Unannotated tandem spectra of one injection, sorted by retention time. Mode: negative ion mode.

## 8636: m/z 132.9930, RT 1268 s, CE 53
65.0961 180
68.9958 999
112.8533 205
115.0053 292
120.0289 202

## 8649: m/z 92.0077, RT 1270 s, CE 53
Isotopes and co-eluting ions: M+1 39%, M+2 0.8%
52.0380 783
52.3302 728
57.6938 830
59.8591 756
60.5062 782
62.0435 693
63.4850 824
74.5237 772
76.4386 912
82.1316 999

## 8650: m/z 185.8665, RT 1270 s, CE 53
57.9755 146
61.9882 999
91.9902 248
139.8744 400
157.8843 359

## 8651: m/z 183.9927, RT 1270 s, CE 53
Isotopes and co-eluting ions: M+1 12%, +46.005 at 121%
57.9756 253
63.9374 71
68.9959 999
69.9992 473
91.9915 143
113.9902 143
157.8247 93

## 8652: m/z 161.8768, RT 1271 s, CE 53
63.0273 258
91.9915 300
123.9407 276
143.8670 999
161.8773 780

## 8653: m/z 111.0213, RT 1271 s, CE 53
63.9778 391
74.9970 405
78.9598 640
111.0213 999

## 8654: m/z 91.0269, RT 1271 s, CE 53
70.0264 999
71.3766 939
83.5529 970

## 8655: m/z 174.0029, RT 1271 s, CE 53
52.4683 64
52.5872 62
58.6833 85
61.9883 999
62.2643 66
74.6330 80
91.9888 139
97.0350 82
108.7590 75
149.5343 75

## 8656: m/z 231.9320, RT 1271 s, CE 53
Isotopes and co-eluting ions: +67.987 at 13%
61.9884 999
86.8945 164
99.9268 233
130.9685 189
131.0220 160

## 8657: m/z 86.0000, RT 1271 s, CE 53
59.1388 397
72.9832 380
79.2210 385
86.0001 999

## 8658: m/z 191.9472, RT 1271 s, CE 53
61.9884 999
91.9903 86
145.8640 415
163.8745 270

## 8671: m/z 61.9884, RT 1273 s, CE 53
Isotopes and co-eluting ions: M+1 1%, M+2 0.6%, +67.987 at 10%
61.9884 999

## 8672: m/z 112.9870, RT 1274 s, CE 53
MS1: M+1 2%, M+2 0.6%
68.9959 999
112.9874 27

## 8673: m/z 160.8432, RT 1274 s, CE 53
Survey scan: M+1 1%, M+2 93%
52.3784 21
66.1229 27
71.1547 28
91.9913 32
107.4081 25
111.0895 24
160.8434 999

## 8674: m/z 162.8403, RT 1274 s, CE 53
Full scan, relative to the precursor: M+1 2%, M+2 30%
61.9884 145
71.9337 26
88.0812 30
140.0459 31
156.0641 34
161.1214 29
162.8405 999

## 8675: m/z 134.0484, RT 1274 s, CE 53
56.0728 138
92.0261 210
107.0377 515
134.0486 999

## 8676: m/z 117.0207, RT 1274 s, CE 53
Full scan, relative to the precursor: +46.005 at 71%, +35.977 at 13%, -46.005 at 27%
50.9159 108
73.0297 999
91.9937 209
99.9268 190
117.0211 277

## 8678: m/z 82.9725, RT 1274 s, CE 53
59.4605 907
59.6265 999
68.3551 935
77.0537 937

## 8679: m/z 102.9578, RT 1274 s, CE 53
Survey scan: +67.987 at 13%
51.5702 267
54.5893 275
62.6978 277
64.6365 279
70.4100 262
79.5344 270
80.5602 270
88.2109 264
89.7838 256
91.9924 999

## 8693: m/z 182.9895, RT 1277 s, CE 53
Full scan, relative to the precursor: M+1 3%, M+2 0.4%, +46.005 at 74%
68.9959 999
112.9871 245

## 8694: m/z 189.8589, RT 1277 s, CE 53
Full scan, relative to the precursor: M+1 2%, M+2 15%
61.9883 999
91.9912 30
143.8665 634
161.8771 431
189.8587 62

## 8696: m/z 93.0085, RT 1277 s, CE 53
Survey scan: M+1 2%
66.3976 864
67.2832 999
93.0101 876

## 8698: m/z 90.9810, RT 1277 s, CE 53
69.1630 839
75.7527 878
81.1514 868
84.1767 999

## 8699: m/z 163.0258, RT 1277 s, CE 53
61.9884 999
75.8885 220
91.9898 346
107.8678 232
138.0747 248

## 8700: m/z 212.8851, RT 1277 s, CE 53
58.9216 195
61.9884 929
91.9905 530
120.9005 999
154.8009 238

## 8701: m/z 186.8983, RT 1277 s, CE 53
61.9883 999
98.0941 112
111.9669 124
122.8957 447

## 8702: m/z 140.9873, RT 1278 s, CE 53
50.0121 790
53.2205 779
55.2327 779
64.3584 928
68.0307 890
74.4785 999
80.3085 907
91.8962 930
118.8289 997

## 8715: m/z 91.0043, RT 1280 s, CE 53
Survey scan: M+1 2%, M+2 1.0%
55.3693 713
58.2325 999
86.7387 885

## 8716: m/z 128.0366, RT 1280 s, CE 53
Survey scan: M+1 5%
64.2115 84
82.0308 85
116.4924 90
128.0370 999

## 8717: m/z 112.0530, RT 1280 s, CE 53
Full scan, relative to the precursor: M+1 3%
51.9704 38
55.9622 40
80.9668 42
108.8513 43
112.0530 999

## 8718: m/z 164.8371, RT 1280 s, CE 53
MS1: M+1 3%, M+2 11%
51.2621 98
55.6180 85
63.8506 100
67.1675 104
78.9596 186
79.5083 84
84.6155 111
100.7714 95
125.1745 105
164.8374 999

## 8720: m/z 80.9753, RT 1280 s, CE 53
68.2655 999

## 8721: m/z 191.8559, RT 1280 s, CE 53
61.9883 999
101.1390 44
145.8636 351
163.8746 156

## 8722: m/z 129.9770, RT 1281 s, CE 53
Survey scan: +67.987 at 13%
53.7415 30
61.9883 999
65.5529 30
73.9823 35
74.1903 36
107.5135 35
115.2897 39
120.2201 40
126.0134 36

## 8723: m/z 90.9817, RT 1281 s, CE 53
59.1645 921
63.0923 977
72.1864 999

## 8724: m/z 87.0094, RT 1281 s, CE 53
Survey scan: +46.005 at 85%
51.7074 720
53.7784 779
54.4317 804
54.7800 845
78.0605 999
82.5676 875

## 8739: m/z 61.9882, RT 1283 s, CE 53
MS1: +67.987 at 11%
61.9883 999

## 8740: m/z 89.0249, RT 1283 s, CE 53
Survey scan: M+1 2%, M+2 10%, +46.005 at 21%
61.5005 14
67.2705 16
71.0141 38
73.8622 18
87.0095 19
89.0251 999

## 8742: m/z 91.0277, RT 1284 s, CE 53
61.6133 869
79.6874 874
80.6373 909
83.1923 999
86.6567 899

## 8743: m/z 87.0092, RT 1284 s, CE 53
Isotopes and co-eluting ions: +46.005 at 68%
56.9918 582
87.0098 999

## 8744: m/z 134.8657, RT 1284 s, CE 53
65.0145 337
66.0097 128
89.0251 293
92.0262 999
106.8484 73
134.8667 683

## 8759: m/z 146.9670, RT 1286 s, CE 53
61.9884 999

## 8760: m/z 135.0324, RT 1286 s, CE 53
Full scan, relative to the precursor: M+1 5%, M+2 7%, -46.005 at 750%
54.9788 73
65.0146 516
66.0100 215
89.0252 311
91.9886 119
91.9936 107
92.0262 999
127.9375 91
135.0324 695

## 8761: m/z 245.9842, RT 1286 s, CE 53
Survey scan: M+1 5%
61.9883 999
68.9956 20
69.6364 20
137.3955 21
173.6716 24

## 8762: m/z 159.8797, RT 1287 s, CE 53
61.9882 999
74.0094 136
86.1024 149
91.9911 280
141.8693 903
154.8282 159
159.8800 698

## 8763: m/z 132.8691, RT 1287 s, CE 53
50.1289 98
54.8431 110
68.9959 480
71.0142 161
71.8650 126
73.3099 123
75.4436 116
77.6451 101
94.5267 138
132.8693 999

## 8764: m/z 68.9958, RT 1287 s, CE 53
50.8987 999

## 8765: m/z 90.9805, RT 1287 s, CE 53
50.2260 734
56.9097 731
63.6181 999

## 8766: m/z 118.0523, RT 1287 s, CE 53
66.0516 627
74.0254 827
91.9885 806
118.0530 999

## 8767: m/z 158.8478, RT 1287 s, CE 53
58.3616 621
76.4941 807
85.1626 736
91.9888 999
95.3732 933
113.0169 738
158.8495 997

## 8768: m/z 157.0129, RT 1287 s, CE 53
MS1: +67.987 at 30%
50.3509 261
89.0250 999
106.4947 303

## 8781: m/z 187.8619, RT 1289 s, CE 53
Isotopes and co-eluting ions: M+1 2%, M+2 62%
61.9884 999
141.8694 615
159.8799 436
187.8621 64

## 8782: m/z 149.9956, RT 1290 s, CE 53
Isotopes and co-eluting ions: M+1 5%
52.9418 580
56.9188 613
81.1118 609
135.9900 744
149.9959 999

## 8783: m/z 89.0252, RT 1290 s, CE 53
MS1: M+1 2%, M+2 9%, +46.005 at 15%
51.6254 15
52.9329 16
71.0140 38
89.0251 999

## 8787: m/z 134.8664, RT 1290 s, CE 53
65.0145 553
66.0097 118
89.0252 397
91.9925 144
92.0261 999
106.0297 119
126.8370 95
134.8667 710

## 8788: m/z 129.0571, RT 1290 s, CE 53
67.4371 216
71.5558 193
83.9515 172
84.9436 999
91.9925 209
101.6445 169

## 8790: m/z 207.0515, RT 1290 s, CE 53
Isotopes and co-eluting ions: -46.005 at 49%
61.9885 539
70.9636 523
75.8860 587
87.9973 588
91.9919 999
135.1662 716
161.0471 579
164.8880 599

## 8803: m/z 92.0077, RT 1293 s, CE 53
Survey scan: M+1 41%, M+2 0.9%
53.0668 999
56.9200 927
90.0096 940

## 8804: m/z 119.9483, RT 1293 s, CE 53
61.9883 999
64.2489 43
67.4558 44
90.5088 45
91.9936 65
100.2511 48

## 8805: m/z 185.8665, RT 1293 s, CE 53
57.9758 252
61.9884 999
80.0376 130
82.0804 118
127.0715 137
139.8742 744
157.8848 496

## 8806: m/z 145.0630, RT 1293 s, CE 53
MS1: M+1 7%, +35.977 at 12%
51.0835 579
52.9334 685
54.7253 596
78.3049 719
86.3135 674
101.0730 999

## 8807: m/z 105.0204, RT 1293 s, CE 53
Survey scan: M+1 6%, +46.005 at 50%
52.5739 126
58.5107 127
59.0139 999
64.3879 142
64.5668 156
82.5117 135
87.8365 138
91.9898 151

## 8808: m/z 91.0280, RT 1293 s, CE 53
53.2910 885
54.4718 919
54.8566 862
72.2565 999
78.6649 957

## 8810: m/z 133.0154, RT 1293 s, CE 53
68.9959 999
71.0139 417
91.9903 237

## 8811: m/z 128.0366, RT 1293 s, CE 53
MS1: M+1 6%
55.6175 149
56.8597 210
74.4678 179
84.9438 999
91.9898 332

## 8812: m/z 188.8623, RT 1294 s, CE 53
61.9884 999
91.9897 194
101.9084 135
124.8927 192
142.8702 225
160.8796 159
173.8933 149

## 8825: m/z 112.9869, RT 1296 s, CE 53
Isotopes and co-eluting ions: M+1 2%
68.9958 999
112.9871 21

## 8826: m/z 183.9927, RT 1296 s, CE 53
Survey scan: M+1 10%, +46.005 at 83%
57.9755 399
66.9150 111
67.9037 110
68.9958 999
69.9893 119
69.9992 565
91.9904 153
93.8778 127
106.0942 114
113.9905 199

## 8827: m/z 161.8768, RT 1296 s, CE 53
54.0541 276
66.7006 296
72.7053 374
77.4954 319
82.5159 325
82.7234 333
142.4178 339
143.8663 827
161.8768 999

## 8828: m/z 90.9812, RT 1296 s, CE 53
53.9189 870
54.8673 904
73.3917 936
86.5980 999

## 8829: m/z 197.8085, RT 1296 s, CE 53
52.0369 79
61.9883 999
69.9782 81
72.0068 95
91.9912 219
186.9930 107

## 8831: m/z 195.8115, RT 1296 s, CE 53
56.6739 999
69.7775 918
72.6959 943
75.5623 769
185.1899 969

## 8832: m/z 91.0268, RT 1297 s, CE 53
51.2662 992
51.7571 989
60.1998 980
67.1773 999

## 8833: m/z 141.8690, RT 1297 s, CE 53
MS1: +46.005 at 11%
63.0081 635
71.0177 601
71.0222 604
91.9935 999

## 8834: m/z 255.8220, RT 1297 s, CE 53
68.0605 578
91.9894 999
91.9945 659
184.8782 832
199.2380 667
202.8877 699
244.2126 637

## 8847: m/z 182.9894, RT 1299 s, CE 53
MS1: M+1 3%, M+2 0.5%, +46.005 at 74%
68.9959 999
112.9871 232

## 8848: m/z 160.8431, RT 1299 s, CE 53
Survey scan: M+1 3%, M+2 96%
69.5488 22
80.4502 23
86.7342 23
91.0629 21
91.9929 26
160.8433 999

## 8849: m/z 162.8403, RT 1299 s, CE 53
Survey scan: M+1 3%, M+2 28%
61.9854 28
61.9881 128
62.9998 24
91.9907 63
142.1879 28
162.8405 999

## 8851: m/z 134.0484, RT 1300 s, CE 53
92.0262 151
107.0379 358
112.9442 146
134.0487 999

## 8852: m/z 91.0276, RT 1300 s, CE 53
69.9616 989
86.5253 999

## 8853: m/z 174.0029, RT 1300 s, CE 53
61.0601 118
61.0858 102
61.9884 999
69.0889 106
78.9761 109
128.0366 144
167.1176 134

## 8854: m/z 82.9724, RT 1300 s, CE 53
63.6252 999

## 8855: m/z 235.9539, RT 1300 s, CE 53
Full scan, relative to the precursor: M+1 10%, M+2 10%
60.7007 85
61.9883 999
66.4903 72
68.6084 71
74.7650 76
91.9912 79
113.0960 71
163.6910 89
172.6121 88
212.5126 72

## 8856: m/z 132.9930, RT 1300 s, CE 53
68.9957 999
70.9440 190
71.0141 269
78.9597 209
91.9929 205

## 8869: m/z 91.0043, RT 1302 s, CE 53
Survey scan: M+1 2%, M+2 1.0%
73.1663 981
86.9246 999

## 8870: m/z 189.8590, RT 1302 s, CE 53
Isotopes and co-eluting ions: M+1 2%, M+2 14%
61.9883 999
143.8665 600
161.8770 407
189.8585 77

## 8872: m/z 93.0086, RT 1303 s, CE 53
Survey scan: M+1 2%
85.5135 999
90.4583 973

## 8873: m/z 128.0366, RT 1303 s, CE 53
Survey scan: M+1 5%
50.5403 58
68.3651 63
90.0720 72
91.9915 102
104.6700 83
107.7163 86
111.4337 73
115.5318 84
128.0368 999

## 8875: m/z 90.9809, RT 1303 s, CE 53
52.2618 894
59.5302 860
71.7405 980
84.1425 999

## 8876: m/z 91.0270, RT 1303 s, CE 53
52.1812 695
54.7074 723
56.9971 802
70.0889 754
91.0296 999

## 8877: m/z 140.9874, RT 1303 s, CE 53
55.8117 890
56.2162 885
57.7173 847
59.6342 880
86.8739 999
89.0189 915
138.7923 962

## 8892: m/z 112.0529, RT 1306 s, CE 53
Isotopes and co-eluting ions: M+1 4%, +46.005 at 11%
51.3936 50
55.8290 46
57.0040 47
91.9908 82
103.1725 48
112.0531 999

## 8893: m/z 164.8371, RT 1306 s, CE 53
65.9988 164
78.9594 195
91.9908 220
164.8373 999

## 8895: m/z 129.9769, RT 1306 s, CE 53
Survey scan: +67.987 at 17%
57.6525 26
58.9848 26
61.9883 999
70.8409 29
87.4230 29
111.2987 39

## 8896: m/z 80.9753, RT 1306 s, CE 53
53.2007 743
71.4161 844
73.3597 814
76.4563 868
79.1929 999

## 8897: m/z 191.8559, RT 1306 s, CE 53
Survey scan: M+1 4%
53.9453 47
61.9883 999
91.9905 78
137.0616 69
138.0008 65
145.8636 417
154.0815 56
163.8745 260

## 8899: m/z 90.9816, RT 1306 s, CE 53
68.8881 999

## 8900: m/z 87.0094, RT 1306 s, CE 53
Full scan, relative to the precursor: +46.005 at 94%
50.4667 797
56.4642 994
59.3471 877
60.6301 872
84.7961 999

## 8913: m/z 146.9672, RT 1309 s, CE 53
61.9884 999

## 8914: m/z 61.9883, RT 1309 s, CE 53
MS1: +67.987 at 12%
61.9883 999

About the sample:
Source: Mus musculus
Instrument: Thermo Q Exactive Orbitrap
Sample: time: 4 h after injection; treatment: vehicle (saline); material: duodenum intestinal content; treatment group: Vehicle; sample source: Intestinal content
Data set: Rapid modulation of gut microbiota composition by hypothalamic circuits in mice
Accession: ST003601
